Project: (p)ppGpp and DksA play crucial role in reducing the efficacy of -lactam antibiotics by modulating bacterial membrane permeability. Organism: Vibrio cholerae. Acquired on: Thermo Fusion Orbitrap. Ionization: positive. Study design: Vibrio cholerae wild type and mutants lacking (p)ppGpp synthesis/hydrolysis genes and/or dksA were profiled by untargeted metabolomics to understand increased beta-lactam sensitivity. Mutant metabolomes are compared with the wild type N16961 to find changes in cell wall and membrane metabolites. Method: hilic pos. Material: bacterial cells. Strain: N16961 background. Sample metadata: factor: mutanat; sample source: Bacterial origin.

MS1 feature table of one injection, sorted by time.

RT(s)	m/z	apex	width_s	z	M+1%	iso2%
511	391.112	8.5e3	9	-	-	-
511	449.071	8.3e3	7	-	-	-
511	146.081	7.7e3	27	-	-	-
511	267.006	7.6e3	18	-	-	-
511	348.070	7.6e3	94	-	-	-
511	372.887	7.4e3	12	-	-	-
511	320.976	7.4e3	12	-	-	-
511	412.874	6.9e3	14	-	-	-
511	82.065	6.0e3	18	-	-	-
511	400.942	5.5e3	14	-	-	-
511	488.805	5.0e3	9	-	-	-
511	113.071	4.4e3	21	-	-	-
513	128.071	5.6e4	12	-	-	-
513	99.092	4.9e4	16	-	-	-
513	117.102	2.1e4	32	-	-	-
513	100.076	2.0e4	19	-	-	-
513	269.197	1.6e4	16	-	-	-
513	129.102	1.5e4	14	-	-	-
513	298.955	1.2e4	12	-	-	-
513	161.129	1.1e4	11	-	-	-
513	414.872	8.2e3	16	-	-	-
513	428.848	7.9e3	14	-	-	-
513	358.911	6.8e3	11	-	-	-
513	305.028	6.6e3	9	-	-	-
513	447.117	6.3e3	78	-	-	-
513	171.138	6.1e3	82	-	-	-
513	410.882	4.9e3	7	-	-	-
515	189.160	2.1e4	14	-	-	-
515	191.139	1.1e4	12	-	-	-
515	430.846	8.2e3	12	-	-	-
515	110.071	4.6e3	27	-	-	-
515	101.107	4.4e3	25	-	-	-
516	112.087	4.4e4	16	-	-	-
516	213.075	3.5e4	12	-	-	-
516	70.065	3.4e4	18	-	-	-
516	235.057	2.2e4	11	-	-	-
516	197.101	1.6e4	14	-	-	-
516	173.103	1.3e4	11	-	-	-
516	148.108	1.2e4	14	-	-	-
516	174.087	1.1e4	14	-	-	-
516	176.116	8.9e3	9	-	-	-
516	227.175	6.7e3	108	-	-	-
516	287.007	5.8e3	11	-	-	-
518	232.166	3.6e4	9	-	-	-
518	129.114	1.9e4	16	-	-	-
518	145.108	1.8e4	14	-	-	-
518	146.092	1.8e4	11	-	-	-
518	251.031	1.3e4	11	-	-	-
518	324.964	6.1e3	12	-	-	-
520	128.082	7.4e3	11	-	-	-
522	203.081	8.7e3	27	-	-	-
522	352.748	5.8e3	27	-	-	-
522	263.249	5.8e3	9	-	-	-
527	171.149	4.9e4	376	-	-	-
527	382.281	9.2e3	11	-	-	-
527	534.702	4.5e3	20	-	-	-
529	94.930	3.5e4	74	-	-	-
529	332.811	6.2e3	115	-	-	-
531	309.228	8.7e3	51	-	-	-
531	530.679	4.8e3	21	-	-	-
532	273.229	1.3e4	14	-	-	-
532	203.085	1.0e4	27	-	-	-
532	368.722	9.9e3	87	-	-	-
532	263.249	9.2e3	20	-	-	-
532	380.673	5.7e3	82	-	-	-
532	390.769	4.7e3	62	-	-	-
534	228.818	9.9e3	252	-	-	-
534	306.740	5.6e3	136	-	-	-
536	308.767	1.6e4	254	-	-	-
536	290.800	1.5e4	216	-	-	-
536	434.747	5.7e3	182	-	-	-
536	81.070	5.5e3	25	-	-	-
536	276.824	5.5e3	89	-	-	-
536	306.272	5.1e3	74	-	-	-
539	442.655	6.6e3	53	-	-	-
539	272.808	4.5e3	35	-	-	-
541	195.123	7.8e3	23	-	-	-
541	370.720	5.7e3	76	-	-	-
541	251.981	4.9e3	117	-	-	-
541	432.702	4.9e3	37	-	-	-
541	594.659	4.8e3	16	-	-	-
541	108.056	4.4e3	67	-	-	-
543	374.686	6.5e3	28	-	-	-
543	302.746	5.9e3	261	-	-	-
543	542.611	5.4e3	103	-	-	-
543	668.591	5.1e3	11	-	-	-
545	102.055	4.8e3	62	-	-	-
545	221.154	4.7e3	57	-	-	-
545	440.657	4.6e3	30	-	-	-
546	580.729	4.5e3	12	-	-	-
548	290.277	7.0e3	11	-	-	-
550	174.896	1.8e4	262	-	-	-
552	297.229	5.7e4	16	1	16	-
552	136.062	4.3e4	444	-	-	-
552	283.213	2.1e4	14	-	-	-
552	234.834	1.3e4	296	-	-	-
552	304.743	9.0e3	83	-	-	-
552	484.254	6.8e3	46	-	-	-
554	408.723	6.9e3	247	-	-	-
554	176.093	4.5e3	30	-	-	-
555	344.743	6.9e3	110	-	-	-
555	468.582	4.8e3	32	-	-	-
557	75.055	5.5e3	73	-	-	-
557	454.605	5.3e3	39	-	-	-
557	137.107	4.5e3	35	-	-	-
559	508.679	6.0e3	101	-	-	-
559	288.774	4.6e3	16	-	-	-
561	195.122	7.6e3	11	-	-	-
561	289.141	5.1e3	119	-	-	-
561	115.050	4.9e3	64	-	-	-
561	312.762	4.8e3	120	-	-	-
562	236.831	4.8e3	144	-	-	-
562	436.744	4.6e3	87	-	-	-
564	252.171	6.7e3	14	-	-	-
564	172.851	5.8e3	151	-	-	-
564	360.978	4.8e3	113	-	-	-
568	94.930	3.9e4	39	-	-	-
568	346.741	5.8e3	191	-	-	-
568	420.673	4.8e3	89	-	-	-
570	212.852	2.2e4	254	-	-	-
570	310.764	1.3e4	248	-	-	-
570	200.128	4.8e3	44	-	-	-
571	538.162	5.0e3	19	-	-	-
571	433.242	4.7e3	55	-	-	-
571	306.787	4.6e3	66	-	-	-
573	195.123	7.3e3	23	-	-	-
573	568.635	6.0e3	58	-	-	-
573	608.635	4.9e3	12	-	-	-
573	324.711	4.8e3	48	-	-	-
573	594.659	4.5e3	25	-	-	-
575	227.201	4.4e3	14	-	-	-
577	276.253	8.1e3	87	-	-	-
577	248.781	5.5e3	182	-	-	-
577	170.129	4.9e3	159	-	-	-
577	213.185	4.6e3	101	-	-	-
578	286.784	7.8e3	159	-	-	-
578	144.138	5.6e3	193	-	-	-
578	469.277	4.5e3	126	-	-	-
580	610.633	5.3e3	67	-	-	-
580	408.741	5.2e3	193	-	-	-
580	315.253	4.7e3	35	-	-	-
580	530.679	4.5e3	9	-	-	-
580	364.342	4.5e3	62	-	-	-
580	235.190	4.4e3	108	-	-	-
582	242.284	6.5e3	170	-	-	-
582	642.568	4.6e3	48	-	-	-
582	197.154	4.6e3	11	-	-	-
582	315.212	4.5e3	18	-	-	-
584	358.770	5.9e3	110	-	-	-
584	570.680	5.9e3	218	-	-	-
584	104.079	4.9e3	115	-	-	-
584	472.577	4.4e3	27	-	-	-
585	189.179	8.7e3	87	-	-	-
585	352.748	4.5e3	55	-	-	-
585	167.107	4.4e3	19	-	-	-
587	482.656	5.7e3	23	-	-	-
589	544.656	5.5e3	46	-	-	-
589	124.024	5.2e3	124	-	-	-
589	288.782	5.0e3	159	-	-	-
589	355.012	4.4e3	165	-	-	-
591	221.138	5.5e3	154	-	-	-
593	384.696	1.2e4	305	-	-	-
593	203.081	9.2e3	21	-	-	-
593	410.720	6.4e3	82	-	-	-
593	86.060	4.8e3	66	-	-	-
593	392.652	4.5e3	25	-	-	-
594	382.699	1.0e4	193	-	-	-
596	320.316	4.9e3	126	-	-	-
598	386.694	7.5e3	181	-	-	-
598	458.629	6.7e3	140	-	-	-
598	167.048	4.4e3	145	-	-	-
600	430.705	5.1e3	66	-	-	-
600	176.093	4.5e3	48	-	-	-
601	289.141	6.0e3	394	-	-	-
601	421.322	4.6e3	90	-	-	-
603	276.253	7.6e3	11	-	-	-
603	360.709	6.4e3	273	-	-	-
603	268.104	6.2e3	454	-	-	-
603	546.653	6.1e3	350	-	-	-
603	484.254	5.2e3	128	-	-	-
605	372.746	8.6e3	208	-	-	-
605	434.313	4.9e3	35	-	-	-
607	195.123	8.7e3	19	-	-	-
608	482.656	4.7e3	66	-	-	-
608	134.081	4.6e3	137	-	-	-
610	366.731	7.4e3	206	-	-	-
610	177.007	5.0e3	32	-	-	-
610	610.633	4.8e3	16	-	-	-
612	364.733	8.2e3	69	-	-	-
612	510.677	5.7e3	200	-	-	-
612	185.154	4.5e3	81	-	-	-
614	380.707	5.3e3	66	-	-	-
616	218.034	4.6e3	23	-	-	-
616	351.330	4.5e3	66	-	-	-
616	223.097	4.5e3	83	-	-	-
619	668.592	4.5e3	30	-	-	-
621	450.721	4.6e3	9	-	-	-
624	175.133	1.0e4	273	-	-	-
624	470.579	6.0e3	19	-	-	-
626	276.824	4.5e3	30	-	-	-
628	179.128	4.8e3	37	-	-	-
628	376.788	4.4e3	66	-	-	-
633	71.086	1.4e4	312	-	-	-
633	143.118	1.2e4	229	-	-	-
633	203.086	1.1e4	18	-	-	-
633	195.123	7.4e3	9	-	-	-
633	75.055	5.0e3	94	-	-	-
633	218.860	4.7e3	43	-	-	-
633	454.605	4.4e3	35	-	-	-
635	364.342	4.7e3	21	-	-	-
635	98.071	4.7e3	21	-	-	-
635	129.102	4.6e3	121	-	-	-
635	221.154	4.4e3	67	-	-	-
637	316.837	4.8e3	37	-	-	-
637	102.055	4.5e3	14	-	-	-
639	139.050	8.3e3	548	-	-	-
639	348.070	4.9e3	25	-	-	-
639	433.242	4.7e3	48	-	-	-
640	112.051	9.6e3	209	-	-	-
640	378.681	5.1e3	147	-	-	-
640	120.966	4.6e3	46	-	-	-
642	392.652	4.4e3	44	-	-	-
646	139.915	6.0e3	264	-	-	-
646	155.143	5.1e3	191	-	-	-
646	542.611	4.5e3	85	-	-	-
647	195.123	7.7e3	18	-	-	-
647	360.717	5.7e3	91	-	-	-
647	246.790	5.3e3	12	-	-	-
649	176.093	4.5e3	53	-	-	-
649	492.705	4.4e3	37	-	-	-
651	538.163	4.4e3	53	-	-	-
653	178.873	3.0e4	394	-	-	-
653	146.165	9.0e3	459	-	-	-
653	268.831	8.1e3	307	-	-	-
653	374.744	5.5e3	277	-	-	-
655	221.138	5.8e3	183	-	-	-
656	350.756	4.8e3	55	-	-	-
658	203.085	1.1e4	9	-	-	-
658	292.798	8.7e3	37	-	-	-
658	610.633	5.4e3	64	-	-	-
658	508.679	4.6e3	39	-	-	-
658	452.608	4.5e3	25	-	-	-
660	314.845	4.4e3	18	-	-	-
663	277.265	2.2e4	214	-	-	-
663	374.686	5.6e3	66	-	-	-
663	207.174	4.6e3	43	-	-	-
665	298.814	1.3e4	364	-	-	-
665	195.123	7.7e3	18	-	-	-
665	421.322	4.6e3	81	-	-	-
669	608.636	4.5e3	60	-	-	-
670	500.627	5.6e3	43	-	-	-
672	299.258	5.2e3	69	-	-	-
672	300.812	4.4e3	87	-	-	-
674	362.714	6.3e3	213	-	-	-
674	392.288	4.5e3	14	-	-	-
676	394.347	5.6e3	169	-	-	-
676	560.630	4.4e3	12	-	-	-
676	482.656	4.4e3	50	-	-	-
678	347.316	4.5e3	60	-	-	-
679	276.253	7.3e3	14	-	-	-
679	596.703	6.1e3	206	-	-	-
679	380.672	5.9e3	23	-	-	-
679	484.653	5.9e3	174	-	-	-
681	132.150	7.6e3	106	-	-	-
681	262.978	4.5e3	43	-	-	-
683	195.122	6.8e3	16	-	-	-
683	334.790	6.5e3	252	-	-	-
683	572.677	6.0e3	96	-	-	-
683	472.577	4.4e3	64	-	-	-
685	450.721	5.2e3	66	-	-	-
686	155.143	6.4e3	18	-	-	-
686	304.748	5.9e3	82	-	-	-
688	203.085	1.0e4	39	-	-	-
688	684.566	5.5e3	69	-	-	-
688	114.066	4.4e3	60	-	-	-
690	214.850	6.3e3	232	-	-	-
690	442.655	4.8e3	43	-	-	-
692	263.249	8.5e3	94	-	-	-
692	468.582	5.7e3	154	-	-	-
692	584.609	5.4e3	105	-	-	-
692	544.656	5.2e3	105	-	-	-
692	420.673	4.5e3	21	-	-	-
694	126.091	4.4e3	11	-	-	-
697	195.123	8.4e3	16	-	-	-
697	320.280	4.6e3	18	-	-	-
697	378.675	4.6e3	87	-	-	-
699	122.089	6.7e3	52	-	-	-
701	120.966	6.3e3	27	-	-	-
701	306.272	4.5e3	69	-	-	-
701	86.060	4.4e3	48	-	-	-
702	315.212	4.9e3	160	-	-	-
704	328.736	5.0e3	153	-	-	-
706	460.626	5.1e3	103	-	-	-
708	294.291	4.7e3	27	-	-	-
711	376.683	6.7e3	94	-	-	-
711	402.668	5.6e3	225	-	-	-
713	400.671	9.1e3	151	-	-	-
713	98.071	4.9e3	14	-	-	-
713	155.143	4.6e3	25	-	-	-
715	352.762	5.6e3	195	-	-	-
715	588.651	5.3e3	28	-	-	-
717	250.865	8.9e3	252	-	-	-
717	378.681	5.0e3	82	-	-	-
717	312.762	4.4e3	41	-	-	-
718	388.720	6.8e3	147	-	-	-
718	572.677	6.7e3	96	-	-	-
718	534.703	5.4e3	16	-	-	-
718	219.174	4.7e3	41	-	-	-
718	236.831	4.6e3	68	-	-	-
718	450.721	4.4e3	41	-	-	-
720	340.686	4.4e3	46	-	-	-
722	214.850	4.9e3	20	-	-	-
722	200.128	4.5e3	87	-	-	-
726	226.159	5.7e3	98	-	-	-
727	376.788	5.2e3	280	-	-	-
727	197.154	4.8e3	71	-	-	-
729	195.123	6.9e3	34	-	-	-
729	166.052	5.2e3	62	-	-	-
729	114.066	5.0e3	84	-	-	-
731	127.123	6.8e3	67	-	-	-
736	125.107	5.7e3	177	-	-	-
736	227.201	4.9e3	110	-	-	-
738	468.582	4.9e3	167	-	-	-
740	276.254	8.6e3	9	-	-	-
742	558.585	4.5e3	57	-	-	-
743	406.744	5.4e3	94	-	-	-
743	243.232	4.9e3	167	-	-	-
743	235.190	4.9e3	37	-	-	-
743	534.703	4.5e3	16	-	-	-
745	195.123	7.5e3	14	-	-	-
745	392.658	5.8e3	183	-	-	-
745	170.129	4.6e3	14	-	-	-
747	263.249	7.9e3	68	-	-	-
749	350.757	4.4e3	94	-	-	-
750	252.805	6.8e3	53	-	-	-
752	195.123	9.1e3	7	-	-	-
752	510.677	5.2e3	55	-	-	-
752	306.740	5.1e3	16	-	-	-
752	124.059	4.7e3	18	-	-	-
754	270.829	6.2e3	135	-	-	-
756	426.694	6.2e3	229	-	-	-
756	223.097	5.2e3	82	-	-	-
756	169.037	4.6e3	177	-	-	-
756	588.651	4.6e3	25	-	-	-
756	86.060	4.4e3	71	-	-	-
758	195.122	6.8e3	9	-	-	-
758	538.163	5.6e3	114	-	-	-
759	344.743	4.7e3	55	-	-	-
761	340.686	5.2e3	52	-	-	-
761	350.896	4.7e3	25	-	-	-
763	155.107	4.9e3	57	-	-	-
765	408.741	4.8e3	50	-	-	-
766	129.102	5.1e3	261	-	-	-
766	98.071	4.8e3	112	-	-	-
768	141.005	6.1e3	112	-	-	-
768	185.117	4.4e3	82	-	-	-
770	482.656	4.8e3	44	-	-	-
772	570.680	5.5e3	46	-	-	-
775	308.772	6.9e3	406	-	-	-
775	383.331	4.5e3	14	-	-	-
779	263.249	9.3e3	52	-	-	-
779	684.565	5.0e3	16	-	-	-
784	195.123	6.9e3	30	-	-	-
784	269.248	4.5e3	110	-	-	-
784	474.603	4.4e3	16	-	-	-
791	181.028	4.6e4	373	-	-	-
791	408.723	5.6e3	186	-	-	-
791	294.291	4.4e3	50	-	-	-
795	236.831	4.4e3	107	-	-	-
797	166.052	5.3e3	48	-	-	-
799	200.023	5.4e4	224	-	-	-
799	203.081	2.3e4	18	-	-	-
799	203.085	1.5e4	89	-	-	-
799	199.039	1.4e4	456	-	-	-
799	195.123	8.3e3	13	-	-	-
799	102.055	4.4e3	57	-	-	-
800	429.089	5.1e3	52	-	-	-
802	470.579	6.3e3	57	-	-	-
802	253.180	4.8e3	20	-	-	-
802	306.272	4.4e3	45	-	-	-
804	102.091	1.7e4	53	-	-	-
804	424.697	7.0e3	57	-	-	-
804	125.096	4.8e3	117	-	-	-
806	94.930	4.5e4	369	-	-	-
806	86.060	4.6e3	30	-	-	-
806	280.950	4.4e3	130	-	-	-
807	484.556	5.0e3	151	-	-	-
807	421.322	4.8e3	153	-	-	-
807	482.656	4.6e3	32	-	-	-
807	408.626	4.4e3	20	-	-	-
809	195.123	8.9e3	21	-	-	-
809	610.633	4.9e3	99	-	-	-
811	248.781	5.5e3	325	-	-	-
813	320.316	5.8e3	162	-	-	-
813	351.330	4.7e3	179	-	-	-
815	276.253	7.1e3	41	-	-	-
815	134.081	5.3e3	89	-	-	-
815	508.679	4.6e3	87	-	-	-
816	562.627	4.9e3	115	-	-	-
816	141.091	4.7e3	53	-	-	-
